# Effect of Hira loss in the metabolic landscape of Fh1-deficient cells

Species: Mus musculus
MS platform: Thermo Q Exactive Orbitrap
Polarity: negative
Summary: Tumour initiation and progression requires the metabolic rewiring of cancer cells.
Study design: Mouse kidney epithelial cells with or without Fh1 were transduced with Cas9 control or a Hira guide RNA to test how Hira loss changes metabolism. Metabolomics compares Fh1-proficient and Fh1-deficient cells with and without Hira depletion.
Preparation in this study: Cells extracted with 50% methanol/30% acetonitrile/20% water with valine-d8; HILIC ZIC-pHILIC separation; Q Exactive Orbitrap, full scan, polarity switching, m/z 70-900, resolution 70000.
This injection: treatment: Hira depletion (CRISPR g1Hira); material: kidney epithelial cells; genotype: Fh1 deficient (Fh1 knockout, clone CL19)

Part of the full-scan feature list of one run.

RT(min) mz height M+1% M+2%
12.75 166.975 8.9e4 - -
12.75 625.948 8.9e4 - -
12.75 723.922 8.3e4 - -
12.75 349.055 7.7e4 - -
12.77 263.476 1.6e5 - -
12.77 205.036 1.5e5 - -
12.77 742.070 1.3e5 - -
12.77 183.083 8.7e4 - -
12.79 303.084 3.1e5 - -
12.79 401.051 1.6e5 - -
12.79 140.011 7.7e4 - -
12.83 115.040 3.4e5 - -
12.83 171.020 7.7e4 - -
12.85 103.999 5.8e5 - -
12.85 75.009 4.2e5 - -
12.85 200.987 1.8e5 - -
12.85 125.900 1.6e5 - -
12.85 189.041 8.0e4 - -
12.87 96.973 1.9e5 - -
12.87 141.092 1.2e5 - -
12.87 198.899 8.3e4 - -
12.92 338.067 8.3e4 - -
12.92 179.885 7.6e4 - -
12.94 197.895 6.0e5 - -
12.94 178.885 5.1e5 - -
12.94 96.977 1.1e5 - -
12.96 402.012 3.0e5 - -
12.96 98.967 2.1e5 - -
12.96 218.013 2.0e5 - -
12.96 333.991 1.3e5 - -
12.96 334.001 8.3e4 - -
12.98 289.068 1.9e5 - -
12.98 125.900 1.3e5 - -
13.00 343.068 1.5e5 - -
13.00 387.035 1.4e5 - -
13.00 186.965 1.3e5 - -
13.00 354.839 1.0e5 - -
13.00 228.921 9.5e4 - -
13.00 271.058 7.4e4 - -
13.02 140.967 1.2e5 - -
13.04 588.076 3.6e5 20 -
13.06 243.018 1.6e5 - -
13.06 125.900 1.3e5 - -
13.08 305.069 4.7e5 19 -
13.10 98.956 8.2e5 - -
13.10 611.146 6.0e5 27 11
13.10 129.033 3.9e5 - -
13.10 96.963 1.9e5 - -
13.10 116.080 1.6e5 - -
13.10 294.863 1.3e5 - -
13.10 275.089 1.2e5 - -
13.12 153.067 2.8e5 - -
13.12 292.915 1.4e5 - -
13.12 236.975 1.0e5 - -
13.14 176.917 5.4e5 - -
13.14 744.086 3.2e5 26 -
13.14 98.964 1.5e5 - -
13.14 353.005 1.3e5 - -
13.14 256.901 7.7e4 - -
13.16 371.539 8.2e5 23 -
13.16 196.886 6.2e5 - -
13.16 195.927 5.5e5 - -
13.16 97.960 1.6e5 - -
13.16 216.910 1.4e5 - -
13.18 314.897 1.9e5 - -
13.18 252.915 1.8e5 - -
13.18 216.919 1.6e5 - -
13.18 135.082 1.3e5 - -
13.18 308.049 1.3e5 - -
13.18 334.871 1.2e5 - -
13.18 234.959 1.0e5 - -
13.18 332.882 8.9e4 - -
13.18 175.937 8.0e4 - -
13.20 176.927 1.0e6 - -
13.20 254.904 9.5e5 - -
13.20 272.915 2.5e5 - -
13.20 236.894 1.6e5 - -
13.20 244.953 9.9e4 - -
13.20 96.956 9.5e4 - -
13.20 197.886 7.4e4 - -
13.22 261.073 9.1e5 8 -
13.22 266.901 2.6e5 - -
13.22 266.741 1.8e5 - -
13.22 334.958 1.4e5 - -
13.22 324.919 9.9e4 - -
13.22 350.892 7.9e4 - -
13.24 229.047 9.2e4 - -
13.24 264.951 8.9e4 - -
13.25 129.020 9.7e5 6 -
13.25 247.058 3.2e5 - -
13.25 352.959 1.2e5 - -
13.25 306.990 1.1e5 - -
13.27 130.087 4.8e5 7 -
13.27 85.029 4.5e5 - -
13.27 390.902 1.2e5 - -
13.27 244.998 9.4e4 - -
13.27 219.187 9.1e4 - -
13.29 314.871 8.3e4 - -
13.31 282.954 7.1e5 - -
13.33 196.941 8.1e4 - -
